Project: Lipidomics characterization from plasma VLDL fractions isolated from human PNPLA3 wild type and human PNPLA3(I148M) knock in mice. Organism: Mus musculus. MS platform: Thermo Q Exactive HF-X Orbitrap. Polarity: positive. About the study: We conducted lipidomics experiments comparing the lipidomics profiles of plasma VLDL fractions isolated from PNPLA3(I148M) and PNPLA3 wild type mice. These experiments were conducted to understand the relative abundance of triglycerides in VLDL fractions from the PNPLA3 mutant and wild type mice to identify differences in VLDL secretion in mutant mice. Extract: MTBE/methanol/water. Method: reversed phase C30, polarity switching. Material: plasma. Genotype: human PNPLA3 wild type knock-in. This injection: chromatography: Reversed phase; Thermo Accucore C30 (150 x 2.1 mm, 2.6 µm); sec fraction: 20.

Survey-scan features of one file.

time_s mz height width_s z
870 983.8758 2.9e7 9 1
870 550.6288 9.2e6 8 1
870 1071.9395 2.0e6 9 1
870 1000.9022 1.9e6 9 1
870 1027.9133 9.5e5 9 1
871 963.9070 5.3e6 9 1
877 786.6015 2.4e7 11 1
879 768.5546 7.5e5 7 1
901 758.2227 2.2e6 7 1
903 812.6172 1.7e6 14 1
935 636.5569 1.0e6 7 1
951 788.6170 2.6e6 12 1
954 811.6695 9.9e5 11 1
955 227.0703 7.4e5 449 -
956 605.5844 3.7e6 6 1
956 610.5403 3.1e6 6 1
956 346.3332 7.1e5 5 1
957 337.1045 8.4e5 423 -
970 832.2413 1.7e6 6 1
970 565.5670 6.8e5 9 1
1018 813.6850 3.5e6 10 1
1018 906.2602 1.6e6 6 -
1018 907.2608 1.5e6 6 1
1027 691.6117 3.1e6 8 1
1027 686.6569 2.8e6 8 1
1027 669.6297 1.9e6 8 1
1027 649.6608 1.0e6 8 1
1027 671.6421 9.6e5 8 1
1027 757.6935 9.5e5 7 1
1027 369.3515 9.9e5 11 1
1034 787.6691 1.6e6 10 1
1036 225.1710 4.1e6 499 -
1057 980.2794 1.5e6 6 1
1059 961.8318 9.9e5 7 1
1059 939.8497 7.2e5 8 1
1077 967.8814 3.4e6 6 1
1077 989.8632 3.3e6 7 1
1077 947.9125 1.1e6 5 1
1080 209.1762 1.4e6 475 -
1088 1054.2983 1.4e6 5 1
1101 815.7006 8.9e5 10 1
1108 989.8630 6.1e6 8 1
1108 967.8812 6.0e6 8 1
1108 984.9064 1.1e6 5 1
1108 1055.9451 6.6e5 8 1
1110 947.9124 1.3e6 7 1
1115 1128.3175 9.9e5 6 1
1145 355.2817 8.3e5 378 -
1149 721.5859 8.3e5 119 1
1155 327.2505 2.3e6 438 -
1163 966.7557 9.5e5 6 1
1165 371.2769 7.8e5 230 -
1175 942.7556 3.0e6 6 1
1175 947.7112 7.6e5 6 1
1176 992.7713 2.2e6 5 1
1189 968.7713 4.1e6 6 1
1189 973.7267 9.7e5 5 1
1190 343.1727 1.8e6 416 -
1190 408.3086 1.2e6 275 -
1190 725.6086 1.0e6 221 -
1193 868.7400 3.0e6 8 1
1193 873.6952 9.7e5 7 1
1194 892.7401 1.6e6 7 1
1194 923.7112 1.3e6 8 1
1195 918.7559 5.5e6 8 1
1196 942.7555 6.7e5 6 1
1199 895.7589 4.0e6 15 -
1199 899.7108 1.3e6 15 1
1200 944.7713 1.7e7 6 1
1200 949.7265 3.3e6 6 1
1200 1015.8088 1.5e6 6 1
1204 285.1308 7.5e5 305 -
1206 894.7554 6.0e6 15 -
1206 896.7621 1.4e6 14 -
1207 868.7398 3.8e6 6 1
1207 994.7866 1.8e6 6 1
1207 842.7243 9.4e5 7 1
1207 873.6951 7.8e5 7 1
1208 918.7555 2.3e6 7 1
1209 968.7710 3.7e6 6 1
1211 818.7240 2.6e6 9 1
1211 823.6793 7.0e5 7 1
1213 792.7084 1.3e6 7 1
1213 234.0973 8.7e5 741 -
1213 906.7555 8.5e5 6 1
1217 844.7397 7.1e6 17 1
1217 875.7109 4.0e6 8 1
1217 849.6950 1.3e6 16 1
1217 870.7555 2.3e7 8 1
1217 941.7924 2.0e6 7 1
1218 970.7863 5.0e6 7 1
1219 894.7556 1.2e7 11 1
1219 899.7110 1.9e6 10 1
1219 965.7919 1.0e6 10 1
1220 949.7275 7.0e5 6 1
1221 944.7708 5.5e6 6 1
1223 896.7708 3.7e7 10 1
1223 901.7259 5.0e6 9 1
1223 967.8079 3.0e6 10 1
1224 882.7556 7.2e5 7 1
1226 868.7399 1.5e6 6 1
1228 951.7423 3.8e6 6 1
1229 946.7867 4.7e7 5 1
1229 1017.8245 3.4e6 5 1
1230 870.7554 3.3e7 6 1
1230 875.7111 3.1e6 9 1
1230 941.7921 2.5e6 7 1
1230 832.7397 1.4e6 7 1
1230 974.8039 7.8e5 7 -
1230 963.8138 7.5e5 6 1
1231 920.7712 9.9e7 5 1
1231 925.7262 7.9e6 7 1
1231 991.8082 7.1e6 5 1
1231 968.9158 9.3e5 5 1
1231 230.1874 9.1e5 5 -
1231 908.7708 9.0e5 10 1
1231 941.7041 8.6e5 6 1
1231 230.1948 7.0e5 5 -
1231 988.8133 6.3e5 5 1
1232 973.8034 1.3e6 11 -
1234 858.7555 3.4e6 6 1
1234 884.7712 2.5e6 6 1
1237 844.7395 1.6e6 7 1
1239 922.7868 3.8e7 9 1
1239 927.7420 3.7e6 8 1
1239 993.8243 2.7e6 8 1
1240 908.7706 1.5e6 7 1
1241 896.7712 5.6e7 6 1
1241 901.7263 5.5e6 7 1
1241 967.8084 4.2e6 6 1
1241 917.7013 6.3e5 6 1
1242 794.7234 1.5e6 7 1
1243 882.7550 9.4e5 4 1
1244 424.3633 9.3e5 717 -
1245 846.7554 7.6e7 6 1
1245 851.7106 6.6e6 6 1
1245 917.7919 5.7e6 6 1
1245 867.6849 8.6e5 5 1
1245 889.7992 6.6e5 4 -
1246 820.7394 9.2e6 11 1
1246 825.6948 8.6e5 10 1
1246 891.7756 8.1e5 7 1
1246 573.4880 7.2e5 6 1
1246 211.6840 6.6e5 7 -
1247 601.5187 6.8e5 7 -
1248 903.7416 7.9e6 7 1
1248 224.6912 1.5e6 6 2
1248 789.6835 1.4e6 312 -
1248 934.7861 1.3e6 5 1
1248 919.7150 1.0e6 8 1
1248 224.9421 9.7e5 6 -
1249 898.7865 1.5e8 6 1
1249 969.8236 1.0e7 6 1
1249 965.8287 1.1e6 7 1
1249 224.6983 1.0e6 6 -
1249 224.9490 6.5e5 5 -
1251 915.8141 2.0e6 6 1
1251 218.4452 1.3e6 6 -
1251 927.8082 1.2e6 10 -
1251 599.5035 1.1e6 6 1
1252 872.7713 2.9e8 7 1
1252 943.8081 2.0e7 7 1
1252 877.7259 1.4e7 9 1
1252 218.1876 2.5e6 7 2
1252 218.1944 2.1e6 6 2
1252 939.8120 1.8e6 8 1
1252 893.7002 1.6e6 7 1
1252 218.4384 1.5e6 7 -
1252 575.5031 1.5e6 7 1
1252 928.7973 1.5e6 6 1
1252 1029.8822 9.8e5 6 1
1252 914.8183 8.8e5 6 -
1253 250.9878 1.4e6 444 -
1253 858.7556 9.9e5 5 -
1254 790.6862 7.7e5 26 -
1254 408.3684 7.3e5 32 -
1255 948.8025 2.5e7 6 1
1255 972.8010 3.3e6 5 1
1255 953.7576 1.6e6 6 1
1256 1019.8413 1.6e6 7 1
1256 996.8397 8.4e5 5 -
1256 943.7206 7.4e5 6 1
1257 922.7870 9.4e7 5 1
1257 927.7422 5.9e6 6 1
1257 993.8242 5.4e6 5 1
1257 910.7871 1.6e6 8 1
1257 815.7827 1.1e6 6 1
1257 700.6314 1.1e6 7 -
1257 230.6914 8.8e5 5 2
1257 751.5181 7.3e5 154 -
1257 395.3517 6.8e5 48 -
1258 808.7398 7.6e5 14 1
1259 896.7712 1.8e7 6 1
1259 886.7867 6.2e6 6 1
1259 974.8174 3.4e6 6 1
1259 901.7260 1.5e6 5 1
1259 967.8075 1.2e6 5 1
1260 860.7712 1.1e7 6 1
1260 271.1515 2.3e6 18 -
1260 725.6087 9.6e5 17 1
